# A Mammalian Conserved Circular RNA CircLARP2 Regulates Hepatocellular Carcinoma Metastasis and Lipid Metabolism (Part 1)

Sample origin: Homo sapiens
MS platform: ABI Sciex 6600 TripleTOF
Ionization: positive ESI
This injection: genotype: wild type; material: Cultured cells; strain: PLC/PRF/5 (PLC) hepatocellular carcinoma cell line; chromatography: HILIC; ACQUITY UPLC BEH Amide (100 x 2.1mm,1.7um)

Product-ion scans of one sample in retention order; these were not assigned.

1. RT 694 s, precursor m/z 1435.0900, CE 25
0-25%: 364.2604 / 365.2637 / 565.5466 / 732.5855 / 733.5873 | 25-100%: 184.0730 / 339.2890 / 340.2923 / 591.5334 / 592.5369

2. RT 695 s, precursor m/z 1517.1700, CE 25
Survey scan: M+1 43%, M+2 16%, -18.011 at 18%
0-25%: 86.0968 / 124.9998 / 185.0765 / 788.6147 / 789.6181 | 25-100%: 184.0729

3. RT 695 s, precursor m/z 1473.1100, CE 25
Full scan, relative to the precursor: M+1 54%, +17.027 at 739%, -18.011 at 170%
0-25%: 186.0763 / 340.2922 / 341.3040 / 603.5342 / 604.5375 | 25-100%: 184.0729 / 204.0863 / 339.2890 / 629.5490 / 630.5524

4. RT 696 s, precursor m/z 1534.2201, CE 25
0-25%: 86.0968 / 104.1071 / 185.0765 / 198.0885 / 746.6042 / 762.5991 / 772.6207 / 788.6145 / 1534.2097 | 25-100%: 184.0728

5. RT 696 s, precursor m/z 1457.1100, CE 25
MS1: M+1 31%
0-25%: 186.0758 / 205.0896 / 264.2682 / 391.2789 / 587.5389 / 588.5416 | 25-100%: 204.0863 / 339.2887 / 340.2921 / 390.2759

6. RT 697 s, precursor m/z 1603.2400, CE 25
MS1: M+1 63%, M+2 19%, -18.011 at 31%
0-25%: 86.0968 / 124.9997 / 185.0764 / 198.0885 / 788.6146 / 789.6180 / 814.6301 / 815.6334 / 1603.2417 | 25-100%: 184.0728

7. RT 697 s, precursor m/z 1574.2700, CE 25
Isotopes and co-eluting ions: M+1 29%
0-25%: 86.0968 / 104.1072 / 185.0764 / 198.0885 / 785.6534 / 786.6512 / 788.6146 / 789.6180 / 1574.2472 | 25-100%: 184.0728

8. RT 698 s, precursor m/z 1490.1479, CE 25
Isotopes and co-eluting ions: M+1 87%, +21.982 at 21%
0-25%: 86.0968 / 762.5989 / 788.6144 | 25-100%: 184.0729

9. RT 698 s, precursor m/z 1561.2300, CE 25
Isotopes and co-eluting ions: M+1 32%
0-25%: 86.0968 / 185.0765 / 198.0885 / 746.6036 / 772.6204 / 773.6238 / 788.6144 / 789.6182 / 1561.2295 | 25-100%: 184.0728

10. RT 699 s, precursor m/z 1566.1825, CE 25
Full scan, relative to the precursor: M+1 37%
0-25%: 86.0968 / 146.9814 / 185.0765 / 198.0885 / 504.3445 / 748.5608 / 788.6144 / 814.6304 / 837.6138 | 25-100%: 184.0729

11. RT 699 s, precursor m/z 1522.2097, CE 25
0-25%: 86.0968 / 185.0764 / 198.0886 / 734.6031 / 760.6177 / 762.5991 / 788.6151 / 789.6190 / 1522.2054 | 25-100%: 184.0728

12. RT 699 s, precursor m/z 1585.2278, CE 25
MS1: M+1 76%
0-25%: 86.0968 / 124.9998 / 185.0765 / 198.0886 / 788.6144 / 789.6180 / 796.6198 / 797.6230 / 1585.2333 | 25-100%: 184.0728

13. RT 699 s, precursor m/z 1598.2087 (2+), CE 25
0-25%: 86.0968 / 146.9815 / 184.0730 / 198.0886 / 605.5497 / 802.6304 / 1598.2098 | 25-100%: 627.5311 / 751.5233 / 810.5961

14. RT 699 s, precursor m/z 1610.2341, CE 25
0-25%: 86.0968 / 104.1072 / 124.9998 / 198.0886 / 788.6142 / 796.6194 / 814.6304 / 822.6340 / 1610.2372 | 25-100%: 184.0729

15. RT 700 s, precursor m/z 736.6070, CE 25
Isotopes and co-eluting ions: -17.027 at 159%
0-25%: 86.0968 / 124.9998 / 186.0774 / 736.6132 | 25-100%: 184.0728 / 185.0764

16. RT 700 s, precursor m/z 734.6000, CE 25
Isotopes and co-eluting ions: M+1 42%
0-25%: 86.0967 / 124.9997 / 185.0765 / 734.6033 | 25-100%: 184.0729

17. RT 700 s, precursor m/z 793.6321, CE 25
0-25%: 86.0968 / 187.0809 / 188.0823 / 378.2762 / 415.3198 / 416.3228 / 793.6333 | 25-100%: 184.0729 / 185.0765 / 186.0774

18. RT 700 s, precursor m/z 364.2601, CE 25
0-25%: 84.0810 | 25-100%: 266.2836 / 364.2600

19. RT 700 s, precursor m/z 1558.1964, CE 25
0-25%: 86.0968 / 104.1073 / 185.0762 / 198.0883 / 744.5894 / 770.6042 / 788.6146 / 814.6306 / 1558.2168 | 25-100%: 184.0729

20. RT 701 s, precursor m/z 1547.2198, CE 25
0-25%: 86.0968 / 124.9998 / 185.0765 / 198.0885 / 758.6043 / 759.6185 / 788.6145 / 789.6181 / 1547.2250 | 25-100%: 184.0728

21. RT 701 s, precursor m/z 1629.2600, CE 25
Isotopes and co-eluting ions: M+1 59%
0-25%: 86.0968 / 104.1072 / 124.9998 / 185.0765 / 198.0886 / 814.6302 / 815.6334 / 1629.2594 | 25-100%: 184.0728

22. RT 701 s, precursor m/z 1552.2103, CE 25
0-25%: 86.0968 / 185.0765 / 186.0775 / 762.6000 / 763.6029 / 788.6139 / 789.6178 / 790.6219 / 1552.2147 | 25-100%: 184.0729

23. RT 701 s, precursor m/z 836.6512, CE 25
0-25%: 86.0968 / 95.0858 / 124.9999 / 185.0765 / 467.2529 / 631.5645 | 25-100%: 146.9814 / 184.0729 / 653.5464 / 777.5384

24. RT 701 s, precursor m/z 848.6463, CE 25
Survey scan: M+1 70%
0-25%: 86.0968 / 124.9998 / 707.5880 / 848.6503 | 25-100%: 184.0729

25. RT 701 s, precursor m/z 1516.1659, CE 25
0-25%: 86.0968 / 124.9997 / 758.6021 / 788.6143 / 814.6307 | 25-100%: 184.0728

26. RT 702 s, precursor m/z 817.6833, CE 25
0-25%: 86.0968 / 87.0999 / 124.9997 / 186.0775 / 187.0809 | 25-100%: 184.0729 / 185.0765

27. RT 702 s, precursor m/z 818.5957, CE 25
0-25%: 86.0968 / 87.0999 / 124.9998 / 146.9811 / 187.0807 / 633.5802 / 759.5222 | 25-100%: 184.0729 / 185.0765 / 186.0774

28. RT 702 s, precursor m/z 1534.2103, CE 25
0-25%: 86.0968 / 104.1072 / 124.9998 / 185.0765 / 198.0886 / 746.6035 / 788.6144 / 1534.2101 | 25-100%: 184.0728

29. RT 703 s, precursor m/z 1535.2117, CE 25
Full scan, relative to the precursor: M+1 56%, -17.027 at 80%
0-25%: 86.0968 / 124.9997 / 185.0765 / 198.0885 / 746.6036 / 747.6072 / 788.6149 / 789.6183 / 1535.2136 | 25-100%: 184.0729

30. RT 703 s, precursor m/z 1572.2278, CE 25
0-25%: 86.0968 / 124.9997 / 185.0764 / 198.0886 / 758.6041 / 784.6157 / 788.6147 / 814.6302 / 1572.2290 | 25-100%: 184.0729

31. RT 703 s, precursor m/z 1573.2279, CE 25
0-25%: 86.0968 / 185.0764 / 198.0886 / 759.6160 / 785.6437 / 788.6146 / 814.6301 / 815.6335 / 1573.2415 | 25-100%: 184.0728

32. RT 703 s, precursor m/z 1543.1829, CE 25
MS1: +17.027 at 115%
0-25%: 86.0968 / 104.1073 / 124.9998 / 185.0766 / 308.0650 / 788.6157 / 789.6179 / 814.6296 / 815.6342 | 25-100%: 184.0729

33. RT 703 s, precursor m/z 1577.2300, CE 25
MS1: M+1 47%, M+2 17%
0-25%: 86.0968 / 104.1072 / 124.9998 / 185.0764 / 198.0886 / 788.6145 / 789.6179 / 1577.2273 | 25-100%: 184.0727

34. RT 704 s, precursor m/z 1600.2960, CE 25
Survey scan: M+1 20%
0-25%: 86.0968 / 104.1072 / 124.9998 / 146.9815 / 185.0764 / 198.0886 / 788.6151 / 789.6183 / 811.5997 | 25-100%: 184.0727

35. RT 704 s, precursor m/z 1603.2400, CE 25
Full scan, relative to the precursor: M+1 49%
0-25%: 86.0968 / 124.9997 / 185.0764 / 198.0885 / 788.6142 / 789.6177 / 814.6301 / 815.6330 / 1603.2415 | 25-100%: 184.0728

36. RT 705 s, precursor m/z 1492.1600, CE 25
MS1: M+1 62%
0-25%: 86.0968 / 124.9998 / 185.0763 / 734.6070 / 788.6146 / 789.6171 / 790.6209 | 25-100%: 184.0728

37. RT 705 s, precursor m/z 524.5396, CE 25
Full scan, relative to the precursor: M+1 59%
0-25%: 83.0860 / 97.1015 / 286.3098 / 506.3596 / 524.5400 | 25-100%: 104.1072 / 184.0730 / 256.2630 / 268.2992 / 506.5287

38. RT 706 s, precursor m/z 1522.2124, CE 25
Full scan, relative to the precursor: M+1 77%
0-25%: 86.0968 / 104.1071 / 124.9997 / 185.0764 / 198.0885 / 734.6039 / 788.6141 / 1522.2086 | 25-100%: 184.0728

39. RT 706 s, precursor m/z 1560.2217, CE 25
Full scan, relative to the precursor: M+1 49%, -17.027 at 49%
0-25%: 86.0968 / 185.0764 / 746.6041 / 772.6196 / 788.6143 / 789.6177 / 790.6217 / 814.6309 / 1560.2225 | 25-100%: 184.0728

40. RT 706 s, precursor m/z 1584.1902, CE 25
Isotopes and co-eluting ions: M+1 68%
0-25%: 86.0967 / 124.9997 / 146.9814 / 185.0762 / 198.0884 / 788.6144 / 796.6194 / 810.6003 / 814.6320 | 25-100%: 184.0728

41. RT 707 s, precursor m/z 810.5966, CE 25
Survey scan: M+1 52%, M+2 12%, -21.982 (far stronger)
0-25%: 95.0857 / 184.0730 / 265.2521 / 467.2523 | 25-100%: 86.0968 / 146.9815 / 605.5491 / 627.5309 / 751.5228 / 810.5965

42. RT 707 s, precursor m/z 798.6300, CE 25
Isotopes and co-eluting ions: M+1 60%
0-25%: 86.0967 / 104.1071 / 124.9997 / 185.0764 / 657.5730 / 798.6356 | 25-100%: 184.0728

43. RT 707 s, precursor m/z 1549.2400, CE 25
0-25%: 86.0968 / 124.9998 / 185.0764 / 198.0886 / 760.6130 / 761.6166 / 788.6146 / 789.6180 / 1549.2200 | 25-100%: 184.0728

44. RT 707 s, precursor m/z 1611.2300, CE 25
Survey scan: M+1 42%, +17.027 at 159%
0-25%: 86.0968 / 146.9815 / 185.0765 / 198.0886 / 788.6149 / 789.6172 / 810.5964 / 822.6349 / 823.6383 | 25-100%: 184.0728

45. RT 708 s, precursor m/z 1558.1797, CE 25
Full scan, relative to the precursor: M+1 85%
0-25%: 86.0968 / 124.9996 / 185.0762 / 770.6010 / 788.6141 | 25-100%: 184.0728

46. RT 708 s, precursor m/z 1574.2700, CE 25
0-25%: 86.0968 / 104.1072 / 185.0765 / 198.0886 / 760.6141 / 786.6456 / 788.6149 / 789.6187 / 814.6317 | 25-100%: 184.0729

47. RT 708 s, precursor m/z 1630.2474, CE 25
0-25%: 86.0968 / 146.9813 / 185.0765 / 186.0775 / 198.0885 / 814.6309 / 815.6340 / 816.6379 / 1630.2583 | 25-100%: 184.0729

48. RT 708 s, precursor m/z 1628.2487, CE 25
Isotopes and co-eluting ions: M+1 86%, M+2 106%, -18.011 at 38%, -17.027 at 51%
0-25%: 86.0968 / 124.9998 / 146.9814 / 185.0765 / 198.0886 / 788.6146 / 814.6307 / 840.6464 / 1628.2531 | 25-100%: 184.0728

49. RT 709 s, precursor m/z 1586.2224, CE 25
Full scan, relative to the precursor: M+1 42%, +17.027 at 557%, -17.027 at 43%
0-25%: 86.0968 / 104.1072 / 146.9814 / 185.0765 / 198.0885 / 788.6145 / 798.6357 / 814.6428 / 1586.2385 | 25-100%: 184.0728

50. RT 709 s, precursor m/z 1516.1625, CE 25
0-25%: 86.0968 / 146.9812 / 185.0764 / 341.3055 / 605.5487 / 629.5488 / 746.6078 / 788.6151 / 814.6547 | 25-100%: 184.0729

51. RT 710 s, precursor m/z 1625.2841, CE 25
0-25%: 86.0967 / 146.9814 / 627.5311 / 653.5464 / 810.5964 / 811.5961 / 814.6319 / 836.6122 / 837.6147 | 25-100%: 184.0728

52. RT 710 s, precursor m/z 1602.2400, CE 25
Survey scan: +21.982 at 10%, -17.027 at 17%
0-25%: 86.0968 / 104.1071 / 124.9998 / 185.0764 / 198.0885 / 788.6143 / 810.5959 / 814.6312 / 1602.2397 | 25-100%: 184.0728

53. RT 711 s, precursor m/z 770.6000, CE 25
0-25%: 81.0703 / 93.0702 / 95.0858 / 109.1013 / 205.1948 / 332.2941 / 770.6010 | 25-100%: 184.0730 / 341.3045 / 629.5488

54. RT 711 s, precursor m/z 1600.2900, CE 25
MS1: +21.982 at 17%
0-25%: 86.0968 / 104.1072 / 146.9815 / 185.0765 / 198.0885 / 788.6150 / 789.6173 / 811.5984 / 814.6318 | 25-100%: 184.0728

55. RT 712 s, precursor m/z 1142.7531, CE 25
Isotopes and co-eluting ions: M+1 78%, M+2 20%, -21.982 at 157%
0-25%: 980.6984 | 25-100%: 1142.7504

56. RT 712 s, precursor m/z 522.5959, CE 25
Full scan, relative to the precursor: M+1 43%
0-25%: 104.1074 / 184.0730 | 25-100%: 522.5960

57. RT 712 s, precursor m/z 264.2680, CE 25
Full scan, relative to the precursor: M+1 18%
0-25%: 82.0656 | 25-100%: 264.2679

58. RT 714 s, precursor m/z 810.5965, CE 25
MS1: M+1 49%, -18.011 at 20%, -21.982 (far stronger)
0-25%: 95.0854 / 97.1016 / 467.2531 | 25-100%: 86.0968 / 146.9814 / 184.0729 / 605.5489 / 627.5308 / 751.5229 / 810.5978

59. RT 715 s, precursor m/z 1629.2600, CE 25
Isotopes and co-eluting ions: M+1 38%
0-25%: 86.0968 / 185.0765 / 198.0886 / 788.6152 / 789.6188 / 814.6302 / 815.6335 / 841.6507 / 1629.2594 | 25-100%: 184.0729

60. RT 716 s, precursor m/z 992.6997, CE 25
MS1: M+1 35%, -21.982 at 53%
0-25%: 86.0967 / 146.9815 / 184.0730 / 830.6506 / 862.6234 / 924.6041 | 25-100%: 992.6979

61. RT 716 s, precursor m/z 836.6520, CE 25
0-25%: 81.0702 / 95.0857 / 109.1011 / 467.2553 | 25-100%: 86.0967 / 146.9814 / 184.0729 / 631.5646 / 653.5461 / 777.5381

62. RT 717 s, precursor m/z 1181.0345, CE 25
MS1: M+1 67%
0-25%: 86.0967 / 146.9815 / 184.0732 / 589.5321 / 614.5474 / 615.4817 | 25-100%: 588.5312

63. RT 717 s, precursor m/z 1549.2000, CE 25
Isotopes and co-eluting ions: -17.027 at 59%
0-25%: 86.0967 / 185.0765 / 760.6090 / 761.6133 / 788.6177 / 789.6170 / 802.6444 / 803.6448 / 1549.2152 | 25-100%: 184.0728

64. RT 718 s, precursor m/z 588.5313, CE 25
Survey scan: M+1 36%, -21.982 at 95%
25-100%: 588.5309

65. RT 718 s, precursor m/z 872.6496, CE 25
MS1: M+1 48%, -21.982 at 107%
0-25%: 86.0967 / 124.9997 / 146.9816 / 550.3319 / 813.5723 / 872.6557 | 25-100%: 184.0728

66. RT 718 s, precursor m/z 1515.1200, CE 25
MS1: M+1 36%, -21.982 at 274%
0-25%: 605.5491 / 606.5522 | 25-100%: 120.9661 / 164.0079 / 627.5311 / 628.5330 / 725.5070 / 726.5110 / 768.5498 / 769.5532

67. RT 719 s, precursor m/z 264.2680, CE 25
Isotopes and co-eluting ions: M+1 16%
0-25%: 82.0655 | 25-100%: 264.2677

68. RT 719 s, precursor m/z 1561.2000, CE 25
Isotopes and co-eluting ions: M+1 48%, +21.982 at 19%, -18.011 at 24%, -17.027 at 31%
0-25%: 86.0967 / 124.9996 / 185.0764 / 788.6179 / 789.6220 / 790.5302 / 814.6311 / 815.6344 | 25-100%: 184.0728

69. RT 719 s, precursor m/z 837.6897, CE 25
0-25%: 86.0967 / 124.9996 / 146.9814 / 185.0765 / 632.5676 / 653.5458 / 654.5495 / 778.5411 | 25-100%: 184.0728

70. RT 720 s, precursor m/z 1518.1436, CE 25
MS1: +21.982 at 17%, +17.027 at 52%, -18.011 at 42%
0-25%: 81.0703 / 95.0858 / 184.0729 / 265.2522 / 293.2833 / 772.5922 / 1225.8243 / 1226.8285 | 25-100%: 605.5486 / 631.5641

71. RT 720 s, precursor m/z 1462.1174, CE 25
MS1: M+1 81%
0-25%: 95.0858 / 265.2523 / 313.2731 / 325.2731 / 339.2888 / 353.3042 / 364.2605 / 378.2758 / 575.5401 | 25-100%: 605.5488

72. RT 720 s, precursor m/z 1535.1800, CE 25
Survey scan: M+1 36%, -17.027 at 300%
0-25%: 86.0968 / 124.9998 / 185.0765 / 605.5496 / 788.6143 / 789.6178 / 790.5286 | 25-100%: 184.0729

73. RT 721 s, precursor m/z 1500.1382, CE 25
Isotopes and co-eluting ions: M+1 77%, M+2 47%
0-25%: 81.0702 / 95.0857 / 364.2596 / 365.3042 / 391.3197 / 392.2911 / 613.5540 / 754.5708 | 25-100%: 363.2885 / 605.5486

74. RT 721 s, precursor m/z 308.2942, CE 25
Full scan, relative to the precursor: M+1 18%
25-100%: 308.2939

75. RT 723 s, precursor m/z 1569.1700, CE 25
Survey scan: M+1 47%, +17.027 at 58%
0-25%: 95.0857 / 396.3537 / 631.5659 / 632.5692 | 25-100%: 184.0729 / 395.3510 / 605.5488 / 606.5522 / 681.5801 / 682.5836

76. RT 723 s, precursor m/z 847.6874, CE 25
0-25%: 86.0967 / 102.1279 / 124.9997 / 185.0765 / 605.5494 | 25-100%: 184.0728

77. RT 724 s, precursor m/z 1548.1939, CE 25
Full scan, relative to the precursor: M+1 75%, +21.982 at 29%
0-25%: 86.0968 / 124.9997 / 185.0765 / 605.5494 / 802.6302 | 25-100%: 184.0729

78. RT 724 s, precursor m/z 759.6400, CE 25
0-25%: 86.0968 / 124.9998 / 185.0765 / 618.5531 | 25-100%: 184.0729

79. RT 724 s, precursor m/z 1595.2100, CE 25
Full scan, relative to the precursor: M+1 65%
0-25%: 86.0967 / 185.0764 / 631.5646 / 632.5666 / 681.5793 / 682.5812 / 708.5991 / 848.6504 / 849.6545 | 25-100%: 184.0729

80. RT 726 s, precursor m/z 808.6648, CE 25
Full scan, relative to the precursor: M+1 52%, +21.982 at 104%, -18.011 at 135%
0-25%: 146.9814 / 250.2523 / 264.2679 / 280.2627 / 610.5909 / 628.6012 / 749.5447 / 790.6539 | 25-100%: 184.0729 / 262.2522

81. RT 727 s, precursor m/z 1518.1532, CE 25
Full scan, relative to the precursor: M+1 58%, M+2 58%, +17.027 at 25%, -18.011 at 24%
0-25%: 81.0704 / 86.0968 / 95.0858 / 265.2513 / 746.6031 / 772.6192 / 1226.8243 | 25-100%: 184.0729 / 605.5488 / 631.5645

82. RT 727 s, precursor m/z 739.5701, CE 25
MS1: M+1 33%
0-25%: 120.9661 / 164.0079 / 236.2368 / 237.2402 / 264.2680 / 265.2714 / 559.5635 / 577.5778 / 696.5019 | 25-100%: 739.5662

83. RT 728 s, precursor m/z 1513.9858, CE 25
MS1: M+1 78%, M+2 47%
0-25%: 164.0079 / 184.0729 / 366.1384 / 627.5304 / 709.5129 | 25-100%: 186.0757 / 204.0862 / 264.2679 / 632.6324 / 768.5558

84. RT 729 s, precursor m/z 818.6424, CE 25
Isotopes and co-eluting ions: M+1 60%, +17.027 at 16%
0-25%: 86.0968 / 124.9999 / 185.0765 / 186.0768 / 204.0863 / 633.5804 / 677.5454 / 759.5267 / 818.6500 | 25-100%: 184.0729

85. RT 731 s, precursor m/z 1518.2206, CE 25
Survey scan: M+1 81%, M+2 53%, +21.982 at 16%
0-25%: 86.0968 / 104.1071 / 124.9997 / 198.0884 / 605.5488 / 631.5639 / 746.6038 / 772.6197 / 1518.2197 | 25-100%: 184.0728

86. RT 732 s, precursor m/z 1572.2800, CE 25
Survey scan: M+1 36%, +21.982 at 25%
0-25%: 86.0968 / 104.1072 / 185.0764 / 198.0886 / 772.6196 / 773.6245 / 799.6605 / 800.6659 / 1572.2787 | 25-100%: 184.0728

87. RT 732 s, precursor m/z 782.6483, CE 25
0-25%: 86.0968 / 185.0764 / 390.3080 / 577.5167 / 602.5851 / 723.4940 | 25-100%: 146.9815 / 184.0729 / 262.2524 / 599.4985

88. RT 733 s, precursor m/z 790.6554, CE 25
0-25%: 86.0967 / 185.0765 / 186.0775 / 264.2681 / 605.5493 / 610.5911 / 612.6061 / 790.6605 | 25-100%: 184.0729 / 262.2523

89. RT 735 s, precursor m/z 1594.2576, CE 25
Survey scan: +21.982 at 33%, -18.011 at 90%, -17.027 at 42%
0-25%: 86.0968 / 146.9815 / 638.5825 / 762.5731 / 763.5768 / 794.6012 / 795.6110 / 821.6446 | 25-100%: 184.0728 / 822.6447

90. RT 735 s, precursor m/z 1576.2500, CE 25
0-25%: 86.0968 / 185.0765 / 735.5287 / 772.6195 / 773.6238 / 774.6297 / 794.6012 / 803.6335 / 1576.2517 | 25-100%: 184.0728

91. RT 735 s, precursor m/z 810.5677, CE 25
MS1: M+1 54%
0-25%: 86.0968 / 124.9998 / 146.9815 / 162.9553 / 264.2684 / 307.2981 / 605.5479 / 627.5242 | 25-100%: 184.0729 / 751.5049

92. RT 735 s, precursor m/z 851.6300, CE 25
0-25%: 86.0968 / 124.9997 / 146.9815 / 185.0764 / 186.0774 / 646.5833 / 668.5676 / 792.5607 | 25-100%: 184.0728

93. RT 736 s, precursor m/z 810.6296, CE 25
0-25%: 86.0968 / 124.9999 / 146.9815 / 162.9553 / 264.2685 / 307.2996 / 605.5469 / 627.5265 | 25-100%: 184.0729 / 751.5042

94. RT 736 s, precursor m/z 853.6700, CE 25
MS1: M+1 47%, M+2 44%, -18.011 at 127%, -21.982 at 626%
0-25%: 86.0967 / 146.9814 / 185.0764 / 186.0774 / 795.6131 / 810.5428 | 25-100%: 184.0728 / 670.6090 / 794.6024 / 853.6745

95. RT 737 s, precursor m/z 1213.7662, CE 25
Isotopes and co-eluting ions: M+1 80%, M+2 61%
0-25%: 86.0967 / 146.9812 / 184.0731 / 279.0382 / 464.1068 / 652.4123 / 735.5262 / 794.6057 / 1010.6885 | 25-100%: 1213.7666

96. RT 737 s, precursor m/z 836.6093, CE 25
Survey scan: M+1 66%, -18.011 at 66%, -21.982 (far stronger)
0-25%: 86.0968 / 124.9998 / 146.9814 / 162.9554 / 631.5580 / 652.6011 / 653.5648 / 653.5866 / 777.5712 | 25-100%: 184.0728

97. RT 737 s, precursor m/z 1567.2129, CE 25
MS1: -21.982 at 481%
0-25%: 198.0886 / 612.5602 / 1567.2089 | 25-100%: 86.0968 / 146.9814 / 184.0729 / 735.5281 / 736.5370 / 794.6014 / 795.6089

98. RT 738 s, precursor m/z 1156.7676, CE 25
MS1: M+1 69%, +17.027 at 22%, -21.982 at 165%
0-25%: 994.7136 | 25-100%: 1156.7660

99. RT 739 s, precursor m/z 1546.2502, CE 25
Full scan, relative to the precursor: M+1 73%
0-25%: 86.0968 / 185.0764 / 198.0885 / 748.6188 / 770.6014 / 772.6187 / 773.6237 / 774.6337 / 1546.2450 | 25-100%: 184.0729

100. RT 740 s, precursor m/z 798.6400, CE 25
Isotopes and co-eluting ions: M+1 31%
0-25%: 86.0968 / 124.9995 / 657.5809 / 739.5543 / 798.6387 | 25-100%: 184.0729

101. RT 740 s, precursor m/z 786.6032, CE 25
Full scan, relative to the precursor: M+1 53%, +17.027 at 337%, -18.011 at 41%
0-25%: 86.0968 / 124.9996 / 162.9552 / 727.5018 / 786.5970 | 25-100%: 184.0728

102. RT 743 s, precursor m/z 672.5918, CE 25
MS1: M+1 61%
0-25%: 89.0601 / 107.0855 / 133.0862 / 177.1130 / 264.2688 / 324.2831 / 459.2860 / 544.7060 / 643.2983 | 25-100%: 672.5875

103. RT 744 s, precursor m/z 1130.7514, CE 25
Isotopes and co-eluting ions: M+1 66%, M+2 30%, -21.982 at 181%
0-25%: 968.6981 | 25-100%: 1130.7496

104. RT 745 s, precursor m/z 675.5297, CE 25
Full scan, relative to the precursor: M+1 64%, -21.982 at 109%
0-25%: 184.0730 | 25-100%: 675.5300

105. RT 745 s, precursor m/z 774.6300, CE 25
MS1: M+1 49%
0-25%: 86.0968 / 124.9996 / 774.6357 | 25-100%: 184.0728

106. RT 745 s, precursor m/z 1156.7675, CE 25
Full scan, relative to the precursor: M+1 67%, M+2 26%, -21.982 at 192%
0-25%: 994.7142 | 25-100%: 1156.7665

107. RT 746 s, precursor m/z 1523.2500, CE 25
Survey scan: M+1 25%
0-25%: 86.0967 / 104.1072 / 185.0765 / 198.0886 / 748.6199 / 749.6230 / 774.6352 / 775.6389 / 1523.2485 | 25-100%: 184.0728

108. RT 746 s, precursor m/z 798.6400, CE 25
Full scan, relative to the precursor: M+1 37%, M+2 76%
0-25%: 86.0967 / 124.9997 / 657.5781 / 739.5519 / 798.6334 | 25-100%: 184.0728

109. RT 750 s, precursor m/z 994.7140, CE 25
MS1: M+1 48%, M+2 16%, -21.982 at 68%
0-25%: 184.0730 / 365.1043 / 737.5453 / 796.6144 / 832.6607 / 858.5903 | 25-100%: 994.7134

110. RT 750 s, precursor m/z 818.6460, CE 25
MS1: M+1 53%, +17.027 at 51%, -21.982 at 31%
0-25%: 86.0969 / 184.0729 / 185.0765 / 633.5795 | 25-100%: 818.6453

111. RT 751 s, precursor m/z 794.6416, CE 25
0-25%: 86.0968 / 120.9660 / 146.9815 / 164.0078 / 307.2993 / 589.5551 / 611.5369 / 653.5474 | 25-100%: 184.0729 / 735.5283

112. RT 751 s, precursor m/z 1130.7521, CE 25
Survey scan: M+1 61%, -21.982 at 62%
0-25%: 968.6985 | 25-100%: 1130.7510

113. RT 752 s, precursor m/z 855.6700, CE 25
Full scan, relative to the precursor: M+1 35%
0-25%: 86.0968 / 124.9997 / 185.0764 / 855.6674 | 25-100%: 184.0728

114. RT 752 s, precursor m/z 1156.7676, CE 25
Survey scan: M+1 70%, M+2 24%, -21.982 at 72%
0-25%: 994.7133 | 25-100%: 1156.7662

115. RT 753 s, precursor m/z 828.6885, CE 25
0-25%: 86.0968 / 185.0764 / 186.0774 / 264.2680 / 282.2785 / 300.2891 / 630.6177 / 648.6277 / 666.6385 | 25-100%: 184.0729

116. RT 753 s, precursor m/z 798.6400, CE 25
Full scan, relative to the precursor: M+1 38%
0-25%: 86.0968 / 124.9996 / 657.5803 / 739.5550 / 798.6354 | 25-100%: 184.0729

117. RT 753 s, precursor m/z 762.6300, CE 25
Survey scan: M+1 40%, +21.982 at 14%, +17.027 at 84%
0-25%: 86.0968 / 124.9997 / 185.0764 / 186.0773 / 621.5717 / 762.6308 | 25-100%: 184.0729

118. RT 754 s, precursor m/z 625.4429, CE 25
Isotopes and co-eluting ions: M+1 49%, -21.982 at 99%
0-25%: 213.7971 / 485.2845 | 25-100%: 625.4406
